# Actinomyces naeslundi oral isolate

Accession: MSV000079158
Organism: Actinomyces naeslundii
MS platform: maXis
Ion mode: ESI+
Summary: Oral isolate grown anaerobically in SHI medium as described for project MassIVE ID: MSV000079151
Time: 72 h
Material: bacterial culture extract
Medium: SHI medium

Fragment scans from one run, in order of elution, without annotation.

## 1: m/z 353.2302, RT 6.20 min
#mz;Intensity
239.0490;0.12
250.9320;0.15
263.0999;0.14
267.0464;0.12
295.1833;0.16
297.8529;0.12
298.9737;0.15
301.2284;0.14
312.0875;0.12
353.2280;1.00

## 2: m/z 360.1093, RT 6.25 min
#mz;Intensity
177.0015;0.12
194.1028;0.05
220.9716;0.24
222.9722;0.09
247.9843;0.48
248.9853;0.14
249.9809;0.09
282.9722;0.05
304.0467;0.18
360.1069;1.00

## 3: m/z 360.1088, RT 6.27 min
#mz;Intensity
166.0632;0.03
176.9987;0.10
188.9992;0.04
220.9728;0.19
247.9833;0.35
248.9848;0.05
304.0453;0.22
305.0518;0.03
321.0352;0.04
360.1084;1.00

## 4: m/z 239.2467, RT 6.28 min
#mz;Intensity
101.1041;0.12
105.0358;0.12
125.0946;0.12
128.0275;0.13
135.0896;0.11
151.9137;0.12
157.1679;0.21
195.0550;0.12
206.9350;0.11
239.2468;1.00

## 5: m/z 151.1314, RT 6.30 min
#mz;Intensity
105.0685;0.03
109.0861;0.03
118.0753;0.04
120.0793;0.06
122.0980;0.06
132.0016;0.04
134.0954;0.31
135.1044;1.00
136.1068;0.18
151.1305;0.22

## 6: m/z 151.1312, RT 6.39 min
#mz;Intensity
108.0891;0.03
110.0110;0.09
120.0789;0.14
121.0823;0.06
132.0054;0.03
134.0961;0.27
135.1040;1.00
136.1087;0.13
151.1304;0.29

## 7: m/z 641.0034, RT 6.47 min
#mz;Intensity
137.0606;0.37
139.0482;0.25
155.0945;0.28
189.0428;0.28
258.1554;0.41
303.1348;0.26
558.9313;0.33
575.0049;0.25
602.0231;1.00
641.0040;0.33

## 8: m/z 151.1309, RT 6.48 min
#mz;Intensity
106.0643;0.05
110.9768;0.06
120.0809;0.08
122.0955;0.05
132.0060;0.09
133.0916;0.05
134.0963;0.39
135.1036;1.00
136.1091;0.28
151.1300;0.39

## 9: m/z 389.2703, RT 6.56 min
#mz;Intensity
143.0853;0.85
159.1168;0.74
199.0696;0.81
331.8147;0.76
351.0044;0.84
358.0152;0.74
360.0162;0.74
371.2639;1.00
379.0063;0.75
389.2719;0.74

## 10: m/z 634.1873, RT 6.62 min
#mz;Intensity
152.0609;0.19
416.0776;0.19
535.8792;0.21
573.1584;0.45
575.1713;0.30
576.1691;0.25
588.1550;0.19
592.1872;0.19
622.0463;0.19
634.1876;1.00

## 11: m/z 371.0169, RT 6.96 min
#mz;Intensity
228.9094;0.66
288.9830;0.69
306.2926;0.69
316.9370;0.73
327.2374;0.69
329.9995;1.00
330.9814;0.66
331.9633;0.72
345.7260;0.75
346.1925;0.66

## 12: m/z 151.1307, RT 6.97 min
#mz;Intensity
120.0792;0.09
134.0959;0.31
135.1041;1.00
136.1081;0.12
151.1307;0.18

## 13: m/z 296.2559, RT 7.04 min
#mz;Intensity
109.0300;0.08
109.0986;0.10
158.9235;0.09
181.1586;0.09
192.9290;0.09
194.9800;0.08
199.0107;0.08
260.1899;0.09
265.2575;0.08
296.2559;1.00

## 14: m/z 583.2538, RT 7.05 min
#mz;Intensity
187.0887;0.10
296.2540;0.12
297.1233;0.70
298.1245;0.11
299.1375;0.16
433.1987;0.10
465.2187;0.13
514.5850;0.12
523.2542;0.12
583.2529;1.00

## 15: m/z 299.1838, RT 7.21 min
#mz;Intensity
62.9253;0.07
146.9293;0.08
158.9273;0.07
184.9525;0.08
200.9357;0.07
212.0074;0.10
247.2446;0.09
257.2509;0.12
275.2588;0.10
299.1817;1.00

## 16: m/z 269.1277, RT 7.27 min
#mz;Intensity
100.0744;0.11
104.0712;0.06
156.0079;0.05
162.9593;0.05
163.1448;0.05
217.1028;0.04
242.1391;0.07
252.1030;0.05
254.2477;1.00
264.9885;0.05

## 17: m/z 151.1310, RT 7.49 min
#mz;Intensity
120.0810;0.12
132.0036;0.05
134.0956;0.36
135.1044;1.00
136.1066;0.19
139.0622;0.03
149.1108;0.03
151.1311;0.29

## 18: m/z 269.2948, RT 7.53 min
#mz;Intensity
99.0991;0.06
129.1424;0.05
130.1583;0.16
157.1665;0.07
213.1506;0.06
213.2324;0.24
222.0483;0.05
226.2165;0.05
244.1252;0.06
269.2935;1.00

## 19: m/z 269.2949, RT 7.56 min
#mz;Intensity
101.9504;0.10
107.0607;0.07
130.1587;0.11
157.1698;0.12
184.1873;0.07
213.2299;0.21
213.2581;0.08
229.1383;0.07
259.0867;0.09
269.2953;1.00

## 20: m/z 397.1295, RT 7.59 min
#mz;Intensity
122.0660;0.09
172.1148;0.14
202.9663;0.09
204.0876;1.00
205.0878;0.11
210.0501;0.09
238.0754;0.19
283.1933;0.10
287.9454;0.10
372.2449;0.09

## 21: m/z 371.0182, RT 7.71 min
#mz;Intensity
105.0685;0.58
238.9353;0.67
250.0879;0.74
262.9258;0.61
288.9290;0.61
322.0953;0.64
325.0882;0.59
337.9038;0.75
360.0139;1.00
369.0036;0.96

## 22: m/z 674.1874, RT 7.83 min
#mz;Intensity
145.0082;0.09
374.4369;0.11
466.0417;0.10
557.1630;0.37
601.1762;0.09
614.1767;0.12
615.1794;0.12
616.1767;1.00
617.1756;0.43
618.1871;0.16

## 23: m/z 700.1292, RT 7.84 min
#mz;Intensity
644.0133;0.27
654.1243;0.41
655.1303;0.21
670.1383;0.16
672.1309;1.00
673.1324;0.57
674.1280;0.21
690.1403;0.34
691.1479;0.22
700.1274;0.45

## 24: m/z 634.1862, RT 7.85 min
#mz;Intensity
338.2663;0.17
454.9297;0.17
531.2550;0.24
557.1631;0.33
558.1625;0.26
572.0645;0.18
616.1783;1.00
617.1771;0.31
618.1702;0.18
631.1791;0.22

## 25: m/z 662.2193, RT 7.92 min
#mz;Intensity
498.1282;0.17
557.1650;0.24
558.1665;0.31
559.1591;0.46
616.1805;0.25
617.1735;0.73
618.1818;1.00
619.1763;0.44
659.9872;0.35
662.2153;0.54

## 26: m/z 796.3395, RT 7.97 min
#mz;Intensity
477.0356;0.14
522.9255;0.13
558.1619;0.17
614.1801;0.14
615.1882;0.15
616.1747;1.00
616.2647;0.15
617.1721;0.44
618.1897;0.13
677.7534;0.17

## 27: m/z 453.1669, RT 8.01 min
#mz;Intensity
119.0852;0.11
247.0006;0.11
251.0740;0.11
282.0258;0.13
305.9863;0.14
349.1278;0.13
384.0443;0.14
420.9920;0.13
445.2272;0.12
453.1684;1.00

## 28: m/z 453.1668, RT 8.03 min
#mz;Intensity
240.9082;0.12
242.8860;0.11
246.9950;0.28
282.0281;0.11
329.8853;0.12
391.9195;0.11
405.3775;0.12
414.8972;0.11
424.0436;0.12
453.1650;1.00

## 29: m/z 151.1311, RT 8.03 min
#mz;Intensity
120.0790;0.11
134.0966;0.24
135.1042;1.00
136.1098;0.14
151.1303;0.28

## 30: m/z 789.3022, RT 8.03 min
#mz;Intensity
437.1854;0.03
557.1607;0.11
558.1660;0.05
614.1828;0.14
615.1815;0.04
616.1739;1.00
616.2526;0.04
617.1789;0.49
618.1758;0.10
657.1995;0.05

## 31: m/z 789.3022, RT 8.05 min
#mz;Intensity
345.9038;0.04
437.1914;0.04
557.1582;0.11
558.1619;0.09
614.1566;0.05
614.1884;0.15
615.1892;0.09
616.1747;1.00
617.1781;0.52
618.1815;0.13

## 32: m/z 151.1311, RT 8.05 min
#mz;Intensity
93.0707;0.05
100.1280;0.03
118.0796;0.03
120.0798;0.10
122.0954;0.05
132.0021;0.06
134.0966;0.35
135.1043;1.00
136.1096;0.17
151.1310;0.20

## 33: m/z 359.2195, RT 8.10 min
#mz;Intensity
101.9484;0.12
242.9605;0.12
249.0410;0.12
288.9188;0.26
291.9713;0.10
296.0834;0.11
337.0702;0.14
346.0793;0.21
357.0933;0.11
359.2191;1.00

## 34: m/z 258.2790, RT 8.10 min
#mz;Intensity
134.9509;0.06
163.9720;0.05
183.0951;0.07
194.9939;0.05
196.9162;0.05
200.9224;0.10
210.9626;0.06
232.8527;0.05
234.0813;0.06
258.2771;1.00

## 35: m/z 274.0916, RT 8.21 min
#mz;Intensity
96.0801;0.36
124.1137;0.20
138.1283;0.16
139.1353;1.00
140.1406;0.43
141.1469;0.18
160.1070;0.19
230.9675;0.12
231.1157;0.12
274.0900;0.38

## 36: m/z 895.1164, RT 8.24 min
#mz;Intensity
96.0800;0.07
139.1356;0.32
140.1392;0.09
195.1022;0.07
274.0889;1.00
275.0923;0.17
276.0922;0.11
281.0371;0.06
637.9075;0.07
644.0052;0.13

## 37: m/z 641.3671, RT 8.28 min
#mz;Intensity
135.0063;0.19
230.1185;0.19
446.3112;0.20
452.5258;0.19
455.5026;0.20
525.1896;0.20
562.0079;0.20
582.3632;0.20
595.9562;0.19
641.3603;1.00

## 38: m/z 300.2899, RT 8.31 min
#mz;Intensity
118.0861;0.05
119.0895;0.05
175.1186;0.06
188.9689;0.05
192.9871;0.05
208.9497;0.05
282.2776;1.00
283.2814;0.25
298.2682;0.06
300.2906;0.94

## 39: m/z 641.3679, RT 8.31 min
#mz;Intensity
225.0954;0.27
292.9344;0.27
401.9308;0.34
429.1694;0.35
478.0051;0.38
564.8328;0.28
575.3293;0.28
587.9427;0.34
594.0969;0.30
641.3674;1.00

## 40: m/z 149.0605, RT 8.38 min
#mz;Intensity
105.0328;0.31
106.0028;0.03
106.0635;0.06
120.0808;0.15
122.0951;0.06
128.9638;0.03
134.0969;0.31
135.1038;1.00
136.1073;0.17
149.0598;0.42

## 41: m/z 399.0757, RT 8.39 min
#mz;Intensity
105.0334;0.17
149.0611;0.26
160.9908;0.17
178.9997;0.27
287.9858;0.13
288.9390;0.13
309.2428;0.15
328.9780;0.13
349.9834;0.12
399.0706;1.00

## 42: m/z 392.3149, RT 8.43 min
#mz;Intensity
200.9808;0.44
247.9349;0.44
254.9264;0.48
286.9938;0.46
288.0231;0.45
308.9840;0.78
330.9979;0.52
351.1014;0.48
360.0101;0.54
392.3121;1.00

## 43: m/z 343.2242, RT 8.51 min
#mz;Intensity
174.9817;0.13
207.1298;0.15
224.9432;0.18
250.9006;0.12
265.0696;0.13
279.9241;0.14
301.9613;0.12
327.3026;0.14
341.2155;0.14
343.2239;1.00

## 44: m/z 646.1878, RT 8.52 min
#mz;Intensity
257.9668;0.04
337.1104;0.05
393.8959;0.04
551.5829;0.04
563.6983;0.05
577.3409;0.05
631.1727;0.05
643.2646;0.06
644.0106;1.00
644.1911;0.05

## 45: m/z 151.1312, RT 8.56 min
#mz;Intensity
120.0807;0.12
134.0960;0.25
135.1038;1.00
136.1076;0.13
151.1297;0.19

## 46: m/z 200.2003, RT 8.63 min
#mz;Intensity
101.9545;0.13
133.1077;0.14
135.0573;0.13
136.0003;0.14
138.0714;0.13
140.9618;0.19
158.1556;0.13
177.0827;0.16
192.0097;0.13
200.1992;1.00

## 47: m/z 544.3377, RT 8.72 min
#mz;Intensity
184.0730;1.00
343.0192;0.14
344.1997;0.12
379.4483;0.15
400.9302;0.13
431.0146;0.17
439.4595;0.13
467.0304;0.12
523.1213;0.12
544.3362;0.28

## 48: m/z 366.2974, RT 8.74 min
#mz;Intensity
169.0050;0.13
171.9934;0.14
203.8831;0.15
247.9555;0.13
283.9541;0.13
293.9709;0.14
332.1121;0.17
337.6514;0.17
346.0778;0.15
366.2982;1.00

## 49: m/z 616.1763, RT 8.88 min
#mz;Intensity
343.2257;0.10
426.9545;0.07
498.1434;0.15
499.1602;0.11
555.1680;0.08
557.1613;0.73
558.1649;0.24
559.1596;0.10
614.1804;0.10
616.1736;1.00

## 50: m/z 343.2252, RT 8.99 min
#mz;Intensity
95.0793;0.10
101.0602;0.10
163.0795;0.10
168.9610;0.12
202.9493;0.10
228.8433;0.09
271.2059;0.11
326.3066;0.15
341.2118;0.22
343.2233;1.00

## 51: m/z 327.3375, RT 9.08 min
#mz;Intensity
102.0932;0.35
106.0861;0.40
281.2943;0.36
282.2809;1.00
286.3078;0.46
312.3285;0.85
312.7420;0.35
316.0768;0.35
325.2784;0.35
325.3260;0.56

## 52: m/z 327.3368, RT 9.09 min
#mz;Intensity
106.0909;0.41
208.9929;0.31
229.9284;0.25
251.2033;0.27
282.2785;1.00
283.2810;0.34
285.2765;0.36
312.3223;0.40
325.2216;0.27
327.3354;0.56

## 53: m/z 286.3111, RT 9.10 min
#mz;Intensity
145.0920;0.09
158.0655;0.12
195.0523;0.16
201.1558;0.10
201.9837;0.11
212.1581;0.10
229.1956;0.11
258.0883;0.13
269.3083;0.09
286.3093;1.00

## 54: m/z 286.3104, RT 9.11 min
#mz;Intensity
132.0856;0.08
160.9913;0.08
175.1476;0.08
214.1280;0.09
216.9241;0.07
262.9323;0.09
268.2972;0.15
270.9537;0.08
271.1732;0.07
286.3094;1.00

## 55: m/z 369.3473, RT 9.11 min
#mz;Intensity
140.9556;0.11
149.9480;0.11
162.9721;0.12
196.9218;0.11
202.9749;0.10
243.9325;0.10
282.2773;0.68
283.2792;0.14
333.2753;0.12
369.3473;1.00

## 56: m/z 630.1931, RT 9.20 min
#mz;Intensity
325.2137;0.09
557.1608;0.25
558.1663;0.14
570.1853;0.15
571.1740;0.47
572.1817;0.15
573.2165;0.08
581.2925;0.07
628.1887;0.12
630.1898;1.00

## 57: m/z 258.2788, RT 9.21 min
#mz;Intensity
136.9324;0.09
137.0838;0.11
158.9248;0.11
160.1213;0.12
191.0923;0.12
213.9911;0.10
230.2458;0.10
231.1339;0.09
248.1529;0.09
258.2798;1.00

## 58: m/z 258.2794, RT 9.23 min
#mz;Intensity
125.0969;0.13
159.0829;0.15
166.0632;0.12
168.9817;0.13
188.9689;0.17
230.1577;0.12
237.9826;0.15
246.9677;0.13
256.2659;0.12
258.2785;1.00

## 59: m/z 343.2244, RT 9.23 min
#mz;Intensity
156.1397;0.12
186.9227;0.15
259.1028;0.13
275.0573;0.13
282.8987;0.18
283.9641;0.13
300.2622;0.15
322.1273;0.12
341.2080;0.55
343.2211;1.00

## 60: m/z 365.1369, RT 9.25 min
#mz;Intensity
107.9604;0.09
140.1487;0.08
162.9111;0.07
170.0182;0.08
281.9690;0.07
293.2856;0.08
325.2139;0.10
327.2196;0.07
350.3145;0.09
365.1362;1.00
